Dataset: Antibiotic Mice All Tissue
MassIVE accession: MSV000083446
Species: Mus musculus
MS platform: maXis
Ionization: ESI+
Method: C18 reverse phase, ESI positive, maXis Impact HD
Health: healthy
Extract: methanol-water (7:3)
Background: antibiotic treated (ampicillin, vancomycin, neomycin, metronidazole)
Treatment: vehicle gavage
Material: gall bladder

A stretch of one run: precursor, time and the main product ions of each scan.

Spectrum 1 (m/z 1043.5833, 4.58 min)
462.270 ... 37
463.263 ... 8
480.274 ... 63
481.279 ... 17
482.280 ... 10
498.289 ... 71
499.298 ... 22
514.273 ... 9
516.151 ... 7
516.299 ... 100
517.311 ... 25
518.310 ... 10
533.329 ... 22
538.273 ... 20
539.284 ... 7
1031.592 ... 72
1032.596 ... 27
1033.589 ... 16

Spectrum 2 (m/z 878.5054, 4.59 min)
291.124 ... 5
319.235 ... 5
337.253 ... 19
354.165 ... 4
356.271 ... 4
363.212 ... 16
364.215 ... 4
366.122 ... 4
462.265 ... 100
463.268 ... 34
464.240 ... 5
464.278 ... 10
480.277 ... 47
481.281 ... 14
498.229 ... 5
498.289 ... 39
499.287 ... 12
516.299 ... 7

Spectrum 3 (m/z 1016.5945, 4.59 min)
337.245 ... 7
338.256 ... 5
462.268 ... 100
463.270 ... 30
464.277 ... 9
480.278 ... 99
481.281 ... 24
482.265 ... 9
483.283 ... 5
498.289 ... 79
499.242 ... 5
499.290 ... 28
500.292 ... 9
516.299 ... 44
517.304 ... 20
518.319 ... 4
538.286 ... 7
1014.593 ... 7

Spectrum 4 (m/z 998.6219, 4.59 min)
263.130 ... 6
306.160 ... 5
309.162 ... 6
337.222 ... 5
413.305 ... 5
462.265 ... 85
463.269 ... 32
464.266 ... 16
480.271 ... 59
481.195 ... 5
481.285 ... 27
482.280 ... 9
483.289 ... 6
498.288 ... 100
499.292 ... 31
516.299 ... 52
517.305 ... 25
538.285 ... 7

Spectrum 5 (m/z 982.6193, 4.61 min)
337.252 ... 11
430.297 ... 7
431.300 ... 3
462.268 ... 100
463.272 ... 26
464.274 ... 10
480.280 ... 74
481.283 ... 26
482.271 ... 4
498.288 ... 64
499.295 ... 18
500.292 ... 4
516.303 ... 26
517.305 ... 9

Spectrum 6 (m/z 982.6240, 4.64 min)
337.251 ... 7
395.295 ... 3
413.309 ... 6
462.268 ... 100
463.272 ... 28
464.270 ... 8
480.279 ... 100
481.280 ... 31
482.280 ... 10
496.277 ... 4
498.288 ... 69
499.290 ... 21
500.289 ... 6
516.299 ... 40
517.307 ... 11
518.301 ... 5

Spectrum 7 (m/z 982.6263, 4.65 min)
337.252 ... 8
413.308 ... 6
430.295 ... 8
431.305 ... 4
448.304 ... 5
462.267 ... 100
463.272 ... 31
464.276 ... 9
480.277 ... 99
481.282 ... 27
482.279 ... 8
496.271 ... 5
498.288 ... 63
499.292 ... 21
500.285 ... 7
514.281 ... 3
516.297 ... 40
517.298 ... 10

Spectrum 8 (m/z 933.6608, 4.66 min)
337.252 ... 10
355.265 ... 8
356.266 ... 3
395.296 ... 12
396.302 ... 3
412.285 ... 21
413.302 ... 23
414.316 ... 4
430.295 ... 100
431.298 ... 33
432.306 ... 6
448.306 ... 38
449.310 ... 12
462.264 ... 4
466.316 ... 12
480.279 ... 4

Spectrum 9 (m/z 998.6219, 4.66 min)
430.295 ... 27
431.306 ... 11
448.305 ... 23
462.268 ... 96
463.274 ... 41
464.278 ... 29
466.310 ... 15
480.279 ... 100
481.283 ... 39
482.275 ... 14
496.278 ... 14
498.285 ... 88
499.287 ... 27
500.291 ... 20
516.296 ... 45
517.302 ... 24
538.278 ... 13
601.289 ... 11

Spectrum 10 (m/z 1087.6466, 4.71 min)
476.284 ... 19
477.286 ... 7
494.293 ... 23
495.294 ... 5
502.298 ... 13
503.302 ... 5
504.314 ... 4
512.304 ... 15
513.305 ... 7
520.310 ... 100
521.311 ... 35
522.321 ... 17
530.315 ... 15
531.314 ... 5
538.318 ... 9
556.331 ... 30
557.334 ... 11
558.340 ... 5

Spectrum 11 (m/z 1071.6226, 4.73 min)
462.264 ... 9
463.271 ... 3
480.276 ... 12
498.289 ... 9
502.299 ... 17
503.300 ... 5
504.315 ... 6
516.299 ... 5
520.310 ... 100
521.312 ... 33
522.324 ... 35
523.323 ... 10
538.323 ... 8
539.318 ... 3
540.325 ... 3
556.332 ... 29
557.334 ... 9
558.336 ... 4

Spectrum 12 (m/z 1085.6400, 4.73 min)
462.275 ... 5
476.285 ... 12
494.291 ... 12
502.295 ... 13
503.296 ... 6
504.320 ... 7
512.301 ... 7
513.316 ... 6
520.310 ... 100
521.315 ... 28
522.325 ... 31
523.327 ... 8
530.316 ... 11
531.321 ... 5
538.322 ... 14
556.332 ... 29
557.339 ... 13
558.347 ... 5

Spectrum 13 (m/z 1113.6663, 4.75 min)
502.298 ... 10
503.303 ... 4
504.314 ... 14
505.320 ... 7
520.310 ... 71
521.315 ... 23
522.325 ... 100
523.328 ... 32
524.330 ... 8
538.321 ... 11
540.334 ... 8
541.340 ... 4
556.333 ... 23
557.334 ... 8
558.347 ... 15
559.348 ... 3

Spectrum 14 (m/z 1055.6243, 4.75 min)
462.267 ... 9
464.281 ... 11
480.279 ... 5
482.291 ... 6
498.289 ... 7
502.298 ... 7
504.315 ... 16
505.316 ... 5
520.308 ... 46
521.313 ... 14
522.323 ... 100
523.327 ... 28
524.325 ... 7
538.317 ... 9
540.335 ... 7
556.331 ... 11
557.332 ... 5
558.343 ... 12

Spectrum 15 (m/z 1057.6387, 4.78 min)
464.281 ... 26
465.279 ... 10
482.294 ... 10
500.306 ... 7
502.300 ... 14
504.315 ... 16
520.306 ... 61
521.315 ... 23
522.324 ... 100
523.328 ... 30
524.318 ... 9
538.316 ... 20
540.335 ... 14
554.311 ... 17
555.314 ... 5
556.328 ... 16
557.329 ... 7
558.347 ... 8

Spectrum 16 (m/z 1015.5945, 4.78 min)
337.251 ... 7
462.266 ... 59
463.267 ... 16
464.282 ... 100
465.288 ... 32
466.285 ... 10
480.278 ... 50
481.282 ... 15
482.292 ... 40
483.301 ... 13
498.289 ... 49
499.289 ... 15
500.301 ... 19
514.280 ... 4
516.298 ... 23
517.302 ... 6
522.286 ... 6
1000.603 ... 3

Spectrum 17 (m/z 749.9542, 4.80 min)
464.281 ... 100
465.285 ... 29
466.284 ... 7
482.292 ... 32
483.294 ... 9
500.302 ... 7

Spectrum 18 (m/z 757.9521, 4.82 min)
337.254 ... 4
462.268 ... 23
463.275 ... 5
464.284 ... 100
465.287 ... 33
466.282 ... 9
480.279 ... 21
481.289 ... 4
482.292 ... 30
483.293 ... 12
498.292 ... 15
499.291 ... 4
500.308 ... 9
501.303 ... 3
516.298 ... 5
522.288 ... 9

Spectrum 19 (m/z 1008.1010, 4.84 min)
462.276 ... 12
464.285 ... 81
465.288 ... 28
466.286 ... 18
480.279 ... 14
482.295 ... 100
483.298 ... 37
484.296 ... 14
498.292 ... 29
500.308 ... 71
501.308 ... 23
502.307 ... 11
516.303 ... 35
522.286 ... 17
999.610 ... 50
1000.612 ... 23
1001.619 ... 15
1002.609 ... 10

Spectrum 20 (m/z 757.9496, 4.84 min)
337.257 ... 4
462.267 ... 29
463.273 ... 15
464.281 ... 100
465.283 ... 34
466.286 ... 8
480.277 ... 28
481.275 ... 4
482.293 ... 40
483.294 ... 14
484.306 ... 3
498.284 ... 15
499.290 ... 4
500.298 ... 10
504.277 ... 3
516.298 ... 10
517.296 ... 5
522.281 ... 8

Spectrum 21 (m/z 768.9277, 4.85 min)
126.021 ... 3
316.159 ... 3
339.274 ... 4
462.270 ... 8
463.270 ... 3
464.283 ... 100
465.290 ... 42
466.282 ... 19
480.282 ... 7
482.293 ... 25
483.313 ... 4
498.304 ... 4
499.291 ... 3
500.296 ... 5
522.295 ... 11

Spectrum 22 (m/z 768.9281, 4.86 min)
339.270 ... 5
462.262 ... 9
464.212 ... 6
464.281 ... 100
465.230 ... 3
465.282 ... 36
466.277 ... 7
480.277 ... 4
482.293 ... 28
483.293 ... 9
498.286 ... 3
499.315 ... 3
500.295 ... 8
522.284 ... 6
523.295 ... 3

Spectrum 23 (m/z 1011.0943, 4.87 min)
462.267 ... 21
464.285 ... 94
465.292 ... 29
466.279 ... 7
480.281 ... 22
482.296 ... 100
483.305 ... 31
484.295 ... 9
498.293 ... 44
500.307 ... 63
501.312 ... 18
516.302 ... 40
517.306 ... 7
522.289 ... 11
999.610 ... 46
1000.606 ... 19
1001.611 ... 12
1002.613 ... 7

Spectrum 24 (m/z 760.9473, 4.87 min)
462.265 ... 28
463.268 ... 9
464.281 ... 100
465.284 ... 28
466.283 ... 7
467.285 ... 4
480.273 ... 19
481.277 ... 7
482.290 ... 30
483.298 ... 8
498.286 ... 8
499.288 ... 6
500.292 ... 7
501.298 ... 4
516.299 ... 5
517.290 ... 4
522.281 ... 14
523.282 ... 6

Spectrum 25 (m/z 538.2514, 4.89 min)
105.069 ... 7
121.100 ... 6
126.020 ... 9
133.100 ... 9
134.101 ... 6
147.129 ... 6
148.001 ... 16
215.148 ... 7
228.188 ... 6
230.169 ... 8
245.194 ... 6
283.184 ... 6
299.233 ... 7
339.269 ... 6
460.379 ... 6
502.242 ... 10
520.239 ... 19
538.252 ... 100

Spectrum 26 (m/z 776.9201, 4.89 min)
299.137 ... 8
301.140 ... 5
302.138 ... 4
462.260 ... 6
464.283 ... 100
465.285 ... 45
466.282 ... 12
475.171 ... 5
482.293 ... 33
483.298 ... 7
484.302 ... 5
498.284 ... 4
500.297 ... 5
504.320 ... 4
518.196 ... 4
522.303 ... 5
538.310 ... 4
540.334 ... 4

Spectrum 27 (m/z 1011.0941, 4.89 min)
462.266 ... 13
464.281 ... 89
465.285 ... 24
466.281 ... 10
480.273 ... 27
482.294 ... 100
483.297 ... 31
484.293 ... 8
498.288 ... 33
499.286 ... 9
500.304 ... 53
501.306 ... 19
516.297 ... 35
517.312 ... 8
522.287 ... 9
999.598 ... 38
1000.601 ... 26
1001.599 ... 17

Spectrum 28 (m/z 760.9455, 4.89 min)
337.249 ... 4
462.267 ... 22
463.260 ... 6
464.208 ... 6
464.281 ... 100
465.281 ... 33
466.277 ... 7
480.273 ... 23
481.278 ... 7
482.289 ... 35
483.299 ... 7
498.289 ... 12
499.291 ... 4
500.302 ... 7
504.281 ... 5
516.296 ... 10
522.282 ... 11
523.285 ... 6

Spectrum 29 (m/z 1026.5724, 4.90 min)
464.279 ... 96
465.285 ... 31
481.281 ... 11
482.289 ... 100
483.293 ... 38
498.278 ... 25
500.298 ... 60
501.307 ... 19
520.300 ... 20
522.323 ... 11
528.239 ... 13
554.328 ... 20
556.324 ... 20
557.348 ... 13
558.338 ... 17
999.593 ... 32
1000.607 ... 26
1001.601 ... 13

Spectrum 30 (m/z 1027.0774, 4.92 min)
464.286 ... 97
465.286 ... 20
466.290 ... 10
480.289 ... 9
482.292 ... 100
483.298 ... 26
498.286 ... 8
500.303 ... 66
501.301 ... 9
516.301 ... 13
520.311 ... 12
528.246 ... 12
529.234 ... 9
554.323 ... 16
558.356 ... 10
999.593 ... 32
1000.616 ... 17
1027.081 ... 8

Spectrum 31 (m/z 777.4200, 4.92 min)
379.307 ... 4
462.267 ... 5
463.265 ... 7
464.207 ... 6
464.280 ... 100
465.290 ... 25
466.278 ... 5
480.287 ... 10
482.292 ... 23
483.298 ... 13
484.280 ... 4
498.275 ... 4
500.316 ... 6
504.304 ... 7
520.206 ... 4
520.306 ... 7
522.295 ... 5
540.339 ... 5

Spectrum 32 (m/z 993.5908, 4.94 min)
448.308 ... 3
462.266 ... 9
464.284 ... 100
465.288 ... 24
466.284 ... 4
466.310 ... 4
476.285 ... 13
480.275 ... 5
482.295 ... 28
483.299 ... 9
494.297 ... 5
498.282 ... 4
500.306 ... 8

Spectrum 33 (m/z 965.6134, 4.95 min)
337.253 ... 8
412.285 ... 72
413.288 ... 21
414.293 ... 4
430.295 ... 100
431.299 ... 20
432.303 ... 3
448.306 ... 50
449.309 ... 14
464.282 ... 33
465.282 ... 14
466.317 ... 83
467.318 ... 22
468.318 ... 5
482.294 ... 12
483.294 ... 4
500.301 ... 4
965.619 ... 4

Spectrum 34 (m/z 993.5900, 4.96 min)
412.280 ... 3
448.311 ... 3
462.271 ... 9
464.218 ... 3
464.283 ... 100
465.284 ... 22
466.298 ... 8
467.276 ... 4
476.282 ... 10
477.292 ... 5
480.280 ... 6
482.293 ... 30
483.298 ... 9
494.295 ... 9
498.291 ... 6
500.306 ... 9
501.311 ... 4

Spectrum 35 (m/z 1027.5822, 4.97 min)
354.274 ... 8
464.284 ... 100
465.283 ... 24
476.283 ... 8
480.279 ... 10
482.290 ... 79
483.292 ... 27
484.290 ... 12
498.298 ... 17
500.305 ... 62
501.301 ... 18
516.297 ... 10
517.310 ... 8
522.321 ... 10
554.312 ... 22
999.565 ... 9
999.613 ... 10
1000.611 ... 9

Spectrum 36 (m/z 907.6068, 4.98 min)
337.251 ... 15
338.264 ... 5
354.278 ... 82
355.280 ... 22
356.278 ... 5
372.289 ... 100
373.290 ... 26
390.299 ... 37
391.304 ... 8
408.308 ... 82
409.314 ... 24
464.281 ... 67
465.288 ... 14
466.284 ... 6
482.294 ... 13
483.291 ... 4
500.307 ... 5
907.609 ... 11

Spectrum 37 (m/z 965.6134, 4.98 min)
299.136 ... 13
372.284 ... 7
412.281 ... 33
413.287 ... 9
430.295 ... 45
431.301 ... 15
448.307 ... 19
449.306 ... 8
464.283 ... 100
465.282 ... 29
466.197 ... 65
466.263 ... 9
466.311 ... 25
467.198 ... 27
475.171 ... 39
476.181 ... 8
482.290 ... 33
500.300 ... 7

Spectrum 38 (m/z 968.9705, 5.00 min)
429.299 ... 5
464.285 ... 100
465.289 ... 45
466.193 ... 21
466.287 ... 12
467.204 ... 15
475.171 ... 39
476.172 ... 14
482.238 ... 5
482.294 ... 76
483.297 ... 27
484.302 ... 9
500.305 ... 33
501.309 ... 18
502.319 ... 4
761.316 ... 9
937.341 ... 20
938.338 ... 11

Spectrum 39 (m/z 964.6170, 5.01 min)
299.137 ... 6
429.302 ... 3
462.268 ... 4
464.282 ... 100
465.284 ... 26
466.198 ... 11
466.292 ... 5
475.168 ... 18
476.174 ... 5
482.295 ... 26
483.299 ... 6
500.303 ... 5

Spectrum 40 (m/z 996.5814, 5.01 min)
464.283 ... 100
465.285 ... 22
466.286 ... 4
482.294 ... 36
483.299 ... 8
500.305 ... 8

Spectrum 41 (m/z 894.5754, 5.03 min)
464.282 ... 100
465.286 ... 30
466.283 ... 10
482.293 ... 28
483.295 ... 9
500.301 ... 4

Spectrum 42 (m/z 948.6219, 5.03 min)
359.257 ... 4
395.296 ... 16
396.297 ... 4
413.305 ... 28
414.308 ... 10
429.294 ... 3
431.315 ... 5
432.309 ... 3
464.284 ... 100
465.290 ... 32
466.287 ... 7
467.275 ... 4
482.295 ... 48
483.293 ... 12
500.303 ... 11
501.306 ... 4
521.311 ... 3
554.314 ... 4

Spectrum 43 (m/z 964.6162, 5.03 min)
341.249 ... 8
359.254 ... 7
395.292 ... 7
413.306 ... 13
430.294 ... 4
462.268 ... 16
464.284 ... 100
465.286 ... 27
466.197 ... 7
466.277 ... 7
475.174 ... 25
476.182 ... 5
480.281 ... 6
482.292 ... 24
483.290 ... 6
497.294 ... 7
498.326 ... 4
500.302 ... 12

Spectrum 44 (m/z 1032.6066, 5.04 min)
399.318 ... 7
462.273 ... 26
463.271 ... 10
464.280 ... 100
465.283 ... 28
466.275 ... 7
480.279 ... 32
481.278 ... 14
482.289 ... 65
483.293 ... 13
498.288 ... 30
499.297 ... 10
500.300 ... 28
502.302 ... 5
516.297 ... 16
538.269 ... 6
554.329 ... 5
934.636 ... 6

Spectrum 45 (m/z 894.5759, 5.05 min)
299.143 ... 9
431.185 ... 3
462.271 ... 7
464.282 ... 100
465.288 ... 28
466.292 ... 9
475.173 ... 7
482.294 ... 19
483.300 ... 5

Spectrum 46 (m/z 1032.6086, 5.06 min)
399.338 ... 5
462.267 ... 28
463.272 ... 7
464.284 ... 100
465.284 ... 16
466.284 ... 5
480.283 ... 32
481.281 ... 13
482.289 ... 41
483.299 ... 10
497.291 ... 13
498.290 ... 21
499.291 ... 8
500.310 ... 17
516.301 ... 19
517.303 ... 9
520.310 ... 5
556.329 ... 8

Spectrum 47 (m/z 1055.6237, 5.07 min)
462.263 ... 5
464.285 ... 22
480.281 ... 5
482.300 ... 7
498.297 ... 5
502.298 ... 57
503.306 ... 12
504.305 ... 6
520.309 ... 44
521.316 ... 13
522.302 ... 9
538.319 ... 65
539.327 ... 16
540.323 ... 10
554.321 ... 7
556.331 ... 100
557.334 ... 33
558.328 ... 19

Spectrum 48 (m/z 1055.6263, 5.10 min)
464.290 ... 17
465.280 ... 8
480.283 ... 10
482.287 ... 9
498.297 ... 10
502.299 ... 73
503.300 ... 21
504.314 ... 21
520.307 ... 49
521.311 ... 36
522.322 ... 40
523.330 ... 13
538.319 ... 76
539.322 ... 24
540.312 ... 18
556.330 ... 100
557.332 ... 34
558.338 ... 14

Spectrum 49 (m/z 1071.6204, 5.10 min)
462.272 ... 9
464.293 ... 10
480.282 ... 8
481.278 ... 8
498.289 ... 9
502.302 ... 28
503.307 ... 20
504.311 ... 13
516.305 ... 8
520.313 ... 28
522.326 ... 34
536.299 ... 7
538.318 ... 49
539.323 ... 25
540.335 ... 14
556.332 ... 100
557.338 ... 25
558.347 ... 14

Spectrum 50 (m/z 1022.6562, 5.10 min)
462.265 ... 30
464.282 ... 32
475.169 ... 17
480.283 ... 39
498.283 ... 24
502.295 ... 95
503.301 ... 42
504.325 ... 19
516.302 ... 38
520.305 ... 79
521.303 ... 33
522.330 ... 17
538.317 ... 100
539.320 ... 33
540.328 ... 22
556.328 ... 88
557.326 ... 32
558.332 ... 28

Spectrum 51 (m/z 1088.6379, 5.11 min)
464.278 ... 8
482.297 ... 8
502.298 ... 24
503.297 ... 19
504.309 ... 24
520.313 ... 36
522.323 ... 33
523.328 ... 10
538.317 ... 62
539.326 ... 15
540.326 ... 21
554.314 ... 10
556.329 ... 100
557.329 ... 38
558.345 ... 23
559.346 ... 8
578.311 ... 9
594.284 ... 12

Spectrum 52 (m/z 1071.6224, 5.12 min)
462.271 ... 12
498.287 ... 17
502.302 ... 53
502.352 ... 39
503.309 ... 10
503.352 ... 14
504.316 ... 34
505.320 ... 13
520.312 ... 27
522.328 ... 33
523.335 ... 11
538.319 ... 68
539.330 ... 18
540.331 ... 23
541.337 ... 12
556.331 ... 100
557.337 ... 30
558.342 ... 25

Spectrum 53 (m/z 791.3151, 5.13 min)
199.137 ... 6
257.160 ... 8
271.104 ... 7
285.125 ... 7
299.101 ... 8
299.139 ... 100
300.145 ... 16
301.156 ... 16
317.147 ... 21
350.273 ... 7
464.274 ... 14
475.107 ... 6
475.170 ... 54
476.169 ... 14
480.276 ... 6
504.310 ... 6
520.303 ... 7
555.243 ... 8

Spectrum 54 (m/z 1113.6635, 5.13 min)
502.298 ... 51
502.351 ... 16
503.301 ... 24
504.321 ... 22
520.308 ... 41
521.319 ... 17
522.330 ... 33
523.337 ... 17
538.318 ... 89
539.321 ... 25
540.293 ... 8
540.339 ... 26
556.328 ... 100
557.336 ... 25
558.349 ... 16
559.343 ... 8
594.266 ... 8
595.279 ... 8

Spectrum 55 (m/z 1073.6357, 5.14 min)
462.267 ... 29
498.295 ... 24
502.292 ... 56
502.357 ... 44
503.298 ... 26
503.362 ... 22
504.310 ... 41
516.298 ... 19
520.318 ... 32
522.324 ... 100
523.343 ... 20
538.324 ... 76
539.323 ... 26
540.327 ... 57
541.343 ... 21
556.332 ... 87
557.335 ... 32
558.342 ... 20

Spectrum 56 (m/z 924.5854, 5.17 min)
337.253 ... 14
338.258 ... 6
355.260 ... 6
373.279 ... 6
383.334 ... 5
391.285 ... 6
462.268 ... 100
463.272 ... 29
464.280 ... 9
480.278 ... 95
481.280 ... 19
482.284 ... 8
498.287 ... 34
499.295 ... 9
500.296 ... 5
516.298 ... 24
517.300 ... 6
922.018 ... 13

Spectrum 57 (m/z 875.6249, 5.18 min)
157.083 ... 4
197.117 ... 4
211.129 ... 4
225.147 ... 5
253.194 ... 6
255.212 ... 10
256.207 ... 6
257.230 ... 4
285.184 ... 7
339.261 ... 4
355.260 ... 5
377.284 ... 5
413.242 ... 4
413.305 ... 100
414.309 ... 19
431.316 ... 34
432.321 ... 8
449.321 ... 5

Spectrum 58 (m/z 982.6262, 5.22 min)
126.023 ... 12
255.160 ... 6
337.250 ... 10
413.310 ... 9
431.317 ... 16
462.270 ... 67
463.274 ... 20
464.279 ... 14
466.186 ... 7
478.276 ... 7
480.280 ... 100
481.282 ... 31
482.281 ... 28
498.292 ... 60
499.296 ... 19
516.304 ... 54
517.300 ... 17
519.318 ... 7

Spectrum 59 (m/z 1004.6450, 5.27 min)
337.247 ... 14
395.289 ... 15
413.312 ... 14
462.273 ... 40
480.271 ... 31
498.287 ... 19
502.299 ... 92
503.301 ... 22
504.314 ... 33
516.362 ... 15
517.373 ... 18
520.312 ... 100
521.311 ... 35
522.318 ... 45
538.277 ... 28
538.318 ... 52
539.317 ... 24
556.329 ... 18

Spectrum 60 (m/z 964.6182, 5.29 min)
126.025 ... 5
337.253 ... 11
395.294 ... 7
413.307 ... 18
414.309 ... 6
462.269 ... 92
463.273 ... 22
464.277 ... 6
478.297 ... 6
480.278 ... 100
481.280 ... 41
482.279 ... 9
498.290 ... 51
499.288 ... 17
500.304 ... 6
516.298 ... 23
517.309 ... 7
964.615 ... 7

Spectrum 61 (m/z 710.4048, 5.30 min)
145.065 ... 11
162.020 ... 20
179.048 ... 100
181.047 ... 14
253.193 ... 14
308.089 ... 11
349.289 ... 31
367.298 ... 17
399.280 ... 20
527.329 ... 26
545.340 ... 29
563.351 ... 27
564.355 ... 21
617.361 ... 20
618.372 ... 10
674.377 ... 14
692.415 ... 36
710.405 ... 50

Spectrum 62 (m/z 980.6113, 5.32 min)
337.250 ... 9
383.336 ... 4
411.293 ... 7
429.300 ... 20
430.303 ... 6
462.266 ... 69
463.273 ... 27
464.289 ... 12
465.288 ... 8
480.275 ... 100
481.288 ... 46
482.273 ... 9
496.278 ... 6
498.288 ... 60
499.290 ... 16
500.280 ... 6
516.297 ... 22
518.304 ... 4

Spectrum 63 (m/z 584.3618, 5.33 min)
88.040 ... 6
130.048 ... 100
131.054 ... 8
135.118 ... 7
138.021 ... 7
162.021 ... 11
164.041 ... 10
180.032 ... 9
187.152 ... 6
201.159 ... 6
243.214 ... 8
253.191 ... 8
255.213 ... 6
297.128 ... 12
351.306 ... 14
401.296 ... 14
531.349 ... 6
558.015 ... 10

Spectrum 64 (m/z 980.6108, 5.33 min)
126.020 ... 10
337.256 ... 15
429.297 ... 25
462.267 ... 75
463.268 ... 25
464.267 ... 24
465.278 ... 9
476.273 ... 7
480.278 ... 100
481.293 ... 44
482.291 ... 13
483.285 ... 10
498.223 ... 8
498.289 ... 48
499.293 ... 22
516.300 ... 27
517.308 ... 6
530.259 ... 13

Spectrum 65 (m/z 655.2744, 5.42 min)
98.101 ... 5
131.083 ... 4
165.091 ... 6
167.072 ... 4
179.051 ... 4
189.024 ... 5
203.186 ... 4
235.059 ... 5
235.208 ... 4
243.177 ... 4
255.216 ... 5
324.118 ... 4
408.288 ... 4
465.343 ... 4
572.225 ... 5
576.260 ... 4
638.412 ... 4
655.276 ... 100

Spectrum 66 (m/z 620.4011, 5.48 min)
289.944 ... 5
329.955 ... 5
331.949 ... 7
351.962 ... 7
353.951 ... 5
393.970 ... 22
413.977 ... 17
415.974 ... 16
444.363 ... 11
455.985 ... 21
457.979 ... 5
475.994 ... 23
477.989 ... 41
478.989 ... 5
540.006 ... 100
541.007 ... 10
558.018 ... 33
620.401 ... 5

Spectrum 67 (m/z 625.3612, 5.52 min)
393.969 ... 4
395.295 ... 14
396.297 ... 6
413.307 ... 6
455.984 ... 3
477.991 ... 5
540.007 ... 15
541.008 ... 4
558.017 ... 5
622.031 ... 100
623.031 ... 37

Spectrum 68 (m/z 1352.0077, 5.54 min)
397.310 ... 39
398.312 ... 12
415.320 ... 100
416.324 ... 26
417.327 ... 4
433.331 ... 45
434.335 ... 12
451.341 ... 9
847.648 ... 4
865.658 ... 8
866.663 ... 4
883.665 ... 12
884.674 ... 6
901.676 ... 15
902.679 ... 8
903.684 ... 3

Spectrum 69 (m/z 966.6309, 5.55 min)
337.252 ... 6
383.332 ... 5
397.310 ... 24
398.316 ... 12
415.326 ... 20
416.322 ... 5
433.331 ... 4
462.267 ... 92
463.282 ... 23
464.275 ... 8
480.280 ... 100
481.285 ... 25
482.283 ... 13
496.278 ... 7
498.288 ... 54
499.296 ... 17
516.299 ... 31
517.304 ... 16

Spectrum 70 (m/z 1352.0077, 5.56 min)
397.309 ... 40
398.314 ... 12
415.321 ... 100
416.324 ... 30
417.330 ... 5
433.332 ... 46
434.334 ... 14
451.342 ... 9
452.343 ... 3
865.652 ... 6
866.663 ... 3
883.659 ... 10
884.673 ... 6
901.677 ... 14
902.681 ... 7

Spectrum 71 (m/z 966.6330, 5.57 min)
126.022 ... 4
338.251 ... 5
397.307 ... 23
398.313 ... 9
415.317 ... 20
462.267 ... 58
463.270 ... 27
464.277 ... 14
480.278 ... 100
481.278 ... 32
482.275 ... 10
496.272 ... 6
498.286 ... 33
499.284 ... 21
500.280 ... 5
516.297 ... 32
517.265 ... 5
517.297 ... 13

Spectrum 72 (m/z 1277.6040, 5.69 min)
299.140 ... 23
300.137 ... 4
475.173 ... 100
476.173 ... 23
477.182 ... 6
585.277 ... 7
586.286 ... 3
761.301 ... 62
762.305 ... 20
763.312 ... 8

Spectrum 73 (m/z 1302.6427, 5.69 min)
299.137 ... 19
300.139 ... 6
463.176 ... 4
475.171 ... 100
476.175 ... 28
477.172 ... 7
585.271 ... 12
586.277 ... 3
761.302 ... 70
762.308 ... 30
763.300 ... 10

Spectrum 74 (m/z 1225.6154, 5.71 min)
133.100 ... 5
205.163 ... 4
259.176 ... 4
299.139 ... 31
300.139 ... 7
313.151 ... 7
351.267 ... 4
412.313 ... 4
463.167 ... 10
475.173 ... 100
476.173 ... 16
477.175 ... 5
482.349 ... 6
585.280 ... 6
729.320 ... 4
761.243 ... 4
761.299 ... 30
762.296 ... 13
